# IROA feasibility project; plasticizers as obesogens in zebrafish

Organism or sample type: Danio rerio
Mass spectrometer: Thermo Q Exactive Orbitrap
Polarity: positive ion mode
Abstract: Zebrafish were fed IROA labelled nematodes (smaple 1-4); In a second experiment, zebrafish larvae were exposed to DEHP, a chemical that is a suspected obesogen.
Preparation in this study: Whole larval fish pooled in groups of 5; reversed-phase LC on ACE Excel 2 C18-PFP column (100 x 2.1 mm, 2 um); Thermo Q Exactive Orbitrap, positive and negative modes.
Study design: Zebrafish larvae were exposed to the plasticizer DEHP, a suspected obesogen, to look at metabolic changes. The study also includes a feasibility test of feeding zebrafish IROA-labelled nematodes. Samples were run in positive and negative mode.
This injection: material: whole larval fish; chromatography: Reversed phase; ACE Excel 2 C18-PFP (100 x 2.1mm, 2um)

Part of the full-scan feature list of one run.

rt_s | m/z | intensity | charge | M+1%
448 | 132.475 | 6.7e5 | - | -
449 | 223.108 | 4.5e5 | 1 | 12
452 | 344.226 | 3.8e5 | 1 | 15
456 | 171.099 | 1.3e6 | - | -
456 | 149.117 | 8.0e5 | 1 | 8
459 | 83.060 | 5.4e6 | - | -
459 | 230.097 | 3.3e6 | 1 | 17
459 | 300.086 | 3.7e5 | - | -
459 | 208.116 | 1.3e8 | 1 | 18
459 | 191.089 | 3.4e7 | 1 | 13
459 | 188.070 | 7.2e6 | 1 | 12
459 | 238.115 | 6.7e6 | - | -
459 | 207.110 | 3.7e6 | - | -
459 | 167.012 | 1.9e6 | - | -
459 | 217.130 | 1.8e6 | - | -
459 | 423.243 | 1.5e6 | 1 | 19
459 | 190.083 | 1.0e6 | - | -
459 | 214.127 | 9.7e5 | - | -
459 | 70.012 | 9.3e5 | - | -
459 | 141.111 | 8.5e5 | - | -
459 | 227.079 | 6.8e5 | - | -
459 | 147.066 | 5.6e5 | 1 | 6
459 | 154.114 | 5.1e5 | - | -
459 | 125.083 | 4.7e5 | - | -
459 | 134.093 | 4.2e5 | - | -
459 | 415.224 | 4.2e5 | 1 | 42
459 | 216.133 | 2.5e8 | 1 | 0
459 | 199.108 | 6.1e7 | 1 | 0
459 | 205.097 | 2.5e7 | 1 | 13
459 | 215.130 | 2.3e7 | - | -
459 | 198.104 | 5.6e6 | - | -
459 | 431.259 | 1.5e6 | - | -
459 | 169.125 | 1.5e6 | - | -
459 | 155.090 | 9.8e5 | - | -
459 | 162.110 | 7.1e5 | 1 | 14
459 | 237.113 | 6.3e5 | - | -
459 | 132.077 | 5.7e5 | - | -
460 | 139.095 | 1.3e6 | - | -
460 | 126.092 | 6.2e5 | - | -
460 | 254.089 | 6.1e5 | - | -
460 | 157.063 | 4.7e5 | - | -
460 | 228.133 | 6.0e5 | - | -
460 | 170.109 | 4.9e5 | - | -
460 | 198.209 | 7.8e5 | 2 | 27
460 | 100.033 | 5.2e5 | - | -
461 | 111.039 | 2.9e6 | - | -
461 | 82.537 | 6.0e5 | - | -
461 | 99.531 | 7.1e6 | - | -
471 | 138.091 | 6.9e5 | 1 | 8
472 | 130.159 | 8.2e5 | 1 | 9
474 | 198.107 | 2.6e7 | 1 | 8
474 | 83.061 | 1.5e6 | 1 | 7
474 | 140.068 | 9.8e5 | 1 | 5
474 | 180.070 | 8.8e5 | 2 | 14
474 | 168.562 | 6.8e5 | 2 | 13
474 | 171.992 | 4.7e5 | - | -
478 | 216.138 | 4.9e5 | 1 | 14
482 | 155.118 | 5.1e5 | 1 | 9
488 | 228.133 | 2.0e7 | - | -
488 | 220.116 | 9.7e6 | 1 | 16
488 | 217.097 | 1.8e6 | 1 | 14
488 | 227.130 | 1.7e6 | - | -
488 | 153.111 | 1.5e6 | 1 | 2
488 | 146.093 | 7.4e5 | 1 | 8
488 | 83.060 | 2.0e6 | 1 | 6
499 | 90.526 | 1.4e7 | - | -
499 | 81.521 | 2.5e6 | - | -
499 | 91.027 | 9.5e5 | - | -
501 | 271.115 | 5.4e5 | 1 | 12
505 | 295.114 | 4.2e5 | 1 | 14
506 | 271.115 | 6.3e5 | 1 | 13
511 | 127.526 | 4.2e5 | - | -
511 | 134.045 | 3.8e7 | 1 | 4
511 | 178.035 | 6.0e6 | 1 | 6
511 | 256.079 | 5.0e6 | 1 | 9
511 | 138.013 | 4.1e6 | - | -
511 | 149.521 | 3.9e6 | 1 | 1
511 | 116.034 | 2.5e6 | 1 | 4
511 | 132.029 | 1.9e6 | 1 | 5
511 | 88.039 | 1.5e6 | 1 | 3
511 | 160.024 | 1.4e6 | 1 | 6
511 | 197.008 | 1.1e6 | 1 | 4
511 | 129.007 | 9.9e5 | - | -
511 | 213.018 | 5.4e5 | 1 | 6
511 | 74.024 | 4.2e5 | - | -
511 | 116.018 | 4.1e5 | - | -
511 | 200.017 | 4.0e5 | 1 | 6
511 | 150.023 | 3.8e5 | 2 | 14
511 | 83.060 | 2.4e6 | 1 | 7
512 | 283.115 | 3.8e5 | 1 | 13
514 | 157.086 | 4.2e5 | 1 | 10
520 | 271.115 | 5.0e5 | 1 | 13
522 | 329.156 | 4.1e5 | 1 | 14
523 | 167.083 | 4.3e6 | 1 | 6
523 | 111.020 | 8.4e5 | - | -
523 | 189.065 | 5.8e5 | - | -
524 | 81.521 | 2.7e6 | - | -
524 | 212.118 | 4.5e5 | 1 | 14
527 | 79.018 | 6.7e5 | - | -
527 | 180.159 | 9.1e5 | 1 | 8
527 | 208.190 | 4.2e5 | 1 | 11
527 | 163.133 | 8.0e6 | 1 | 9
527 | 185.115 | 7.0e6 | 1 | 8
527 | 107.070 | 9.3e5 | 1 | 4
530 | 329.156 | 3.8e5 | 1 | 15
531 | 81.521 | 2.6e6 | - | -
534 | 81.521 | 2.8e6 | - | -
534 | 92.522 | 3.9e5 | - | -
536 | 271.115 | 4.8e5 | 1 | 13
536 | 239.088 | 4.5e5 | 1 | 11
540 | 79.018 | 5.9e5 | - | -
541 | 81.521 | 2.8e6 | - | -
543 | 81.521 | 2.9e6 | - | -
543 | 329.156 | 3.7e5 | 1 | 13
547 | 81.521 | 2.8e6 | - | -
552 | 81.521 | 2.9e6 | - | -
554 | 140.068 | 6.3e5 | - | -
554 | 171.101 | 9.8e5 | 1 | 9
554 | 155.059 | 7.5e5 | 2 | 16
554 | 189.112 | 5.8e5 | 1 | 10
559 | 81.521 | 2.8e6 | - | -
561 | 183.078 | 4.2e5 | 1 | 7
561 | 81.521 | 2.8e6 | - | -
562 | 191.128 | 3.5e6 | 1 | 11
562 | 213.109 | 3.4e6 | 1 | 10
562 | 81.521 | 3.0e6 | - | -
562 | 101.060 | 1.4e6 | 1 | 8
562 | 208.154 | 7.7e5 | 1 | 9
562 | 171.149 | 6.2e5 | 1 | 9
562 | 131.106 | 5.7e5 | 1 | 7
566 | 110.020 | 1.5e6 | - | -
568 | 81.521 | 3.0e6 | - | -
573 | 81.521 | 3.0e6 | - | -
574 | 81.521 | 3.0e6 | - | -
575 | 81.521 | 2.9e6 | - | -
577 | 218.211 | 9.0e5 | 1 | 12
577 | 81.521 | 2.9e6 | - | -
579 | 81.521 | 3.0e6 | - | -
581 | 81.521 | 2.9e6 | - | -
583 | 81.521 | 2.9e6 | - | -
587 | 233.078 | 6.0e5 | 1 | 12
588 | 81.521 | 3.1e6 | - | -
590 | 81.521 | 2.9e6 | - | -
591 | 70.012 | 8.0e5 | - | -
595 | 81.521 | 3.1e6 | - | -
596 | 70.012 | 7.7e5 | - | -
598 | 81.521 | 3.1e6 | - | -
600 | 74.060 | 3.7e5 | - | -
600 | 79.018 | 5.8e5 | - | -
601 | 140.036 | 6.0e5 | - | -
601 | 165.054 | 9.3e6 | 1 | 9
601 | 136.076 | 6.5e6 | 1 | 9
601 | 153.026 | 3.4e6 | 2 | 13
601 | 123.044 | 1.3e6 | 1 | 8
601 | 151.544 | 1.2e6 | 2 | 13
601 | 182.081 | 9.3e7 | 1 | 10
601 | 226.070 | 6.2e6 | 1 | 12
601 | 83.060 | 5.7e6 | 1 | 5
601 | 304.114 | 5.5e6 | 1 | 15
601 | 173.539 | 4.6e6 | 2 | 15
601 | 180.065 | 3.6e6 | 1 | 10
601 | 119.049 | 8.0e5 | 1 | 9
601 | 223.049 | 7.2e5 | 2 | 23
601 | 147.044 | 5.5e5 | 1 | 12
601 | 162.031 | 3.9e6 | 2 | 12
601 | 245.045 | 1.0e6 | 2 | 26
601 | 111.039 | 3.5e6 | - | -
604 | 81.521 | 3.1e6 | - | -
605 | 104.030 | 4.7e5 | - | -
607 | 102.535 | 1.5e6 | - | -
613 | 70.013 | 7.1e5 | - | -
620 | 102.034 | 1.8e7 | - | -
620 | 81.521 | 3.1e6 | - | -
620 | 94.045 | 7.0e5 | - | -
626 | 81.521 | 2.9e6 | - | -
634 | 81.521 | 3.0e6 | - | -
635 | 244.190 | 2.2e6 | 1 | 15
635 | 226.180 | 9.9e5 | 1 | 13
635 | 266.172 | 4.8e5 | 1 | 12
636 | 79.018 | 3.7e5 | - | -
637 | 427.264 | 5.1e5 | 1 | 23
638 | 81.521 | 2.7e6 | - | -
639 | 227.164 | 6.1e5 | 1 | 15
639 | 81.521 | 2.9e6 | - | -
642 | 167.070 | 1.7e6 | 1 | 10
648 | 81.521 | 2.8e6 | - | -
651 | 70.012 | 6.1e5 | - | -
653 | 126.554 | 2.0e6 | - | -
653 | 130.086 | 2.7e7 | 1 | 6
653 | 132.102 | 1.5e7 | 1 | 6
653 | 135.559 | 2.2e6 | 1 | 1
653 | 158.081 | 1.4e6 | 1 | 8
653 | 254.136 | 1.1e6 | 1 | 12
653 | 112.076 | 1.0e6 | 1 | 8
653 | 124.052 | 4.0e5 | - | -
653 | 176.092 | 7.9e6 | 1 | 7
653 | 83.060 | 3.1e6 | 1 | 6
653 | 147.068 | 1.1e6 | - | -
653 | 86.097 | 8.6e5 | 1 | 6
654 | 140.068 | 6.5e5 | 1 | 6
656 | 81.521 | 2.6e6 | - | -
658 | 246.242 | 2.8e6 | 1 | 15
658 | 331.248 | 1.3e6 | 1 | 22
658 | 295.227 | 7.6e5 | 1 | 20
665 | 331.248 | 1.7e6 | 1 | 20
665 | 327.141 | 4.2e5 | 1 | 16
665 | 205.614 | 4.0e5 | 2 | 20
666 | 427.264 | 4.0e5 | 1 | 24
669 | 163.111 | 9.8e5 | 1 | 12
670 | 223.063 | 4.0e5 | - | -
671 | 134.045 | 6.5e5 | 1 | 5
672 | 196.096 | 8.7e5 | 1 | 12
678 | 134.045 | 5.9e5 | 1 | 4
682 | 158.154 | 5.9e5 | 1 | 11
682 | 70.013 | 4.8e5 | - | -
683 | 250.177 | 9.9e5 | 1 | 15
685 | 228.195 | 1.2e6 | 1 | 14
686 | 149.023 | 5.1e5 | 1 | 9
686 | 132.039 | 4.2e5 | - | -
686 | 288.119 | 3.6e6 | 1 | 17
686 | 145.029 | 2.7e6 | - | -
686 | 143.547 | 1.2e6 | - | -
686 | 207.054 | 7.8e5 | 2 | 20
686 | 229.049 | 6.6e5 | 2 | 24
686 | 103.054 | 5.9e5 | 1 | 12
686 | 131.049 | 5.7e5 | - | -
686 | 145.530 | 3.8e5 | - | -
686 | 166.086 | 1.3e8 | 1 | 10
686 | 120.081 | 2.2e7 | 1 | 9
686 | 210.076 | 6.6e6 | 1 | 12
686 | 164.071 | 4.6e6 | 1 | 9
686 | 154.033 | 2.1e6 | 2 | 16
686 | 575.236 | 7.4e5 | 1 | 28
686 | 149.059 | 7.1e5 | 1 | 10
686 | 310.102 | 4.3e5 | 1 | 16
686 | 146.060 | 3.9e5 | - | -
686 | 165.542 | 3.2e6 | 1 | 2
686 | 81.521 | 1.7e6 | - | -
686 | 79.018 | 4.9e5 | - | -
686 | 83.060 | 7.2e6 | 1 | 5
687 | 79.018 | 4.3e5 | - | -
688 | 327.130 | 5.6e6 | 1 | 18
688 | 249.087 | 3.3e7 | 1 | 13
688 | 205.097 | 2.8e7 | 1 | 12
688 | 188.070 | 9.7e6 | 1 | 11
688 | 305.148 | 2.5e6 | 1 | 17
688 | 159.091 | 1.6e6 | 1 | 11
688 | 231.076 | 1.1e6 | 1 | 12
688 | 185.047 | 8.3e5 | 2 | 18
688 | 163.052 | 7.1e5 | 2 | 22
688 | 130.065 | 6.8e5 | 1 | 10
688 | 173.539 | 4.7e5 | 2 | 17
688 | 164.534 | 1.4e6 | 2 | 16
688 | 151.544 | 5.5e5 | 2 | 16
688 | 350.206 | 5.5e5 | 1 | 24
688 | 111.039 | 3.6e6 | 1 | 0
688 | 74.060 | 3.7e5 | - | -
689 | 122.547 | 2.2e6 | 1 | 1
691 | 279.092 | 1.5e6 | 1 | 22
691 | 301.074 | 4.1e5 | 1 | 18
692 | 81.521 | 2.1e6 | - | -
699 | 306.264 | 5.4e5 | 1 | 17
701 | 331.248 | 1.3e6 | 1 | 21
714 | 214.089 | 6.0e5 | 1 | 10
728 | 277.179 | 7.4e5 | 1 | 19
731 | 311.185 | 1.5e6 | 1 | 18
734 | 296.254 | 1.6e6 | 1 | 17
734 | 274.273 | 1.4e7 | 1 | 17
737 | 81.521 | 1.4e6 | - | -
738 | 230.247 | 1.4e6 | 1 | 15
742 | 129.127 | 4.1e5 | 1 | 9
743 | 81.521 | 1.2e6 | - | -
745 | 177.054 | 5.4e5 | 1 | 10
745 | 223.096 | 4.4e5 | 1 | 13
746 | 354.285 | 1.6e6 | 1 | 17
753 | 407.301 | 4.9e5 | 1 | 26
753 | 393.285 | 6.6e6 | 1 | 23
753 | 376.259 | 4.6e6 | 1 | 24
753 | 398.240 | 3.7e6 | 1 | 23
753 | 421.317 | 1.3e6 | 1 | 26
755 | 81.521 | 1.0e6 | - | -
755 | 199.169 | 5.5e5 | 1 | 12
756 | 81.521 | 1.1e6 | - | -
756 | 209.154 | 4.8e5 | 1 | 15
757 | 179.106 | 7.4e5 | 1 | 12
759 | 219.113 | 4.9e5 | 1 | 14
759 | 263.102 | 3.7e5 | 1 | 14
759 | 341.146 | 4.3e5 | 1 | 20
760 | 81.521 | 9.6e5 | - | -
760 | 140.068 | 6.5e5 | - | -
762 | 180.102 | 1.3e6 | 1 | 10
763 | 81.521 | 1.0e6 | - | -
766 | 295.191 | 5.0e6 | 1 | 20
766 | 208.099 | 4.7e5 | 2 | 24
768 | 81.521 | 9.0e5 | - | -
768 | 337.074 | 4.9e5 | 1 | 26
771 | 81.521 | 8.0e5 | - | -
774 | 81.521 | 7.9e5 | - | -
778 | 299.257 | 9.9e5 | 1 | 21
778 | 281.247 | 4.6e5 | 1 | 19
779 | 255.193 | 4.2e5 | 1 | 16
781 | 250.118 | 6.7e5 | 1 | 14
783 | 259.189 | 5.2e5 | 1 | 15
784 | 81.521 | 6.9e5 | - | -
787 | 81.521 | 6.4e5 | - | -
787 | 209.154 | 4.8e5 | 1 | 13
788 | 81.521 | 6.3e5 | - | -
789 | 239.127 | 1.1e6 | 1 | 14
792 | 183.080 | 2.1e6 | 1 | 15
795 | 81.521 | 5.6e5 | - | -
803 | 81.521 | 5.2e5 | - | -
804 | 195.101 | 1.3e7 | 1 | 12
804 | 167.070 | 9.9e5 | 1 | 10
805 | 81.521 | 5.2e5 | - | -
811 | 81.521 | 4.2e5 | - | -
812 | 352.304 | 5.6e5 | 1 | 20
813 | 279.159 | 5.7e5 | 1 | 17
813 | 149.023 | 4.5e5 | 1 | 8
815 | 308.279 | 6.2e5 | 1 | 19
815 | 313.233 | 5.3e5 | 1 | 18
815 | 291.252 | 5.2e5 | 1 | 17
816 | 81.521 | 3.7e5 | - | -
818 | 399.248 | 4.1e6 | 1 | 20
818 | 421.231 | 1.7e6 | 1 | 19
818 | 302.304 | 2.6e6 | 1 | 20
820 | 269.209 | 5.4e5 | 1 | 15
828 | 279.101 | 7.8e5 | 1 | 18
828 | 347.125 | 4.4e5 | 1 | 21
831 | 204.138 | 6.0e5 | 1 | 14
832 | 214.253 | 4.8e5 | 1 | 15
834 | 411.094 | 1.3e6 | 1 | 33
834 | 371.101 | 7.2e5 | 1 | 32
834 | 389.110 | 4.7e5 | 1 | 34
835 | 209.154 | 5.2e5 | 1 | 13
848 | 249.184 | 4.3e5 | 1 | 15
852 | 294.205 | 5.7e6 | 1 | 18
852 | 221.117 | 3.3e6 | 1 | 14
852 | 277.178 | 1.2e6 | 1 | 19
852 | 299.161 | 1.1e6 | 1 | 19
852 | 322.236 | 7.5e5 | 1 | 22
852 | 203.107 | 5.9e5 | 1 | 15
852 | 308.220 | 3.7e5 | 1 | 20
853 | 235.168 | 2.2e6 | 1 | 17
858 | 219.174 | 8.2e5 | 1 | 15
872 | 277.178 | 7.0e5 | 1 | 20
873 | 365.135 | 4.6e5 | 1 | 19
876 | 163.075 | 6.2e5 | 1 | 11
883 | 313.144 | 8.3e5 | 1 | 21
884 | 279.158 | 4.4e6 | 1 | 17
884 | 149.023 | 2.3e6 | 1 | 8
884 | 205.086 | 1.4e6 | 1 | 13
884 | 301.141 | 1.2e6 | 1 | 17
887 | 438.379 | 3.8e5 | 1 | 25
890 | 445.120 | 8.2e5 | 1 | 39
890 | 463.129 | 6.6e5 | 1 | 40
890 | 485.110 | 5.1e5 | 1 | 44
892 | 394.353 | 5.6e5 | 1 | 23
897 | 350.324 | 5.0e5 | 1 | 20
923 | 342.278 | 4.6e5 | - | -
927 | 330.335 | 6.8e5 | 1 | 24
941 | 554.174 | 9.6e5 | 1 | 47
941 | 371.100 | 8.0e5 | 1 | 34
944 | 84.064 | 4.0e5 | - | -
945 | 242.283 | 1.1e8 | 1 | 17
946 | 84.064 | 4.2e5 | - | -
948 | 434.230 | 1.9e7 | 1 | 30
963 | 315.252 | 9.0e5 | 1 | 21
964 | 331.282 | 5.2e5 | - | -
983 | 467.317 | 4.2e5 | 1 | 31
998 | 149.023 | 8.8e5 | - | -
998 | 391.284 | 4.9e6 | 1 | 25
998 | 413.264 | 1.3e6 | 1 | 26
1002 | 628.195 | 7.2e5 | 1 | 56
1018 | 101.071 | 5.2e6 | 1 | 5
1018 | 247.166 | 1.1e6 | - | -
1018 | 144.982 | 5.5e5 | - | -
1018 | 338.342 | 2.0e7 | 1 | 25
1018 | 105.042 | 5.2e5 | - | -
1021 | 113.071 | 1.8e7 | - | -
1021 | 123.055 | 4.7e5 | - | -
1021 | 141.085 | 3.8e5 | - | -
1021 | 160.074 | 3.9e5 | - | -
1021 | 124.087 | 7.3e6 | 1 | 7
1021 | 95.060 | 2.1e6 | - | -
1021 | 96.068 | 1.5e6 | 1 | 6
1021 | 98.071 | 9.6e5 | - | -
1021 | 136.086 | 6.8e5 | 1 | 7
1022 | 100.058 | 7.4e5 | 1 | 6
1022 | 97.076 | 5.2e5 | - | -
1022 | 165.089 | 4.1e5 | - | -
1022 | 83.060 | 8.8e6 | 1 | 5
1022 | 122.071 | 1.3e6 | - | -
1022 | 148.087 | 6.9e5 | - | -
1022 | 121.063 | 1.8e6 | 1 | 6
1022 | 163.097 | 1.5e6 | 1 | 8
1022 | 99.055 | 1.5e7 | - | -
1022 | 125.071 | 6.4e6 | - | -
1022 | 151.074 | 8.1e5 | 1 | 4
1022 | 110.047 | 7.5e5 | 1 | 7
1022 | 109.076 | 5.5e5 | - | -
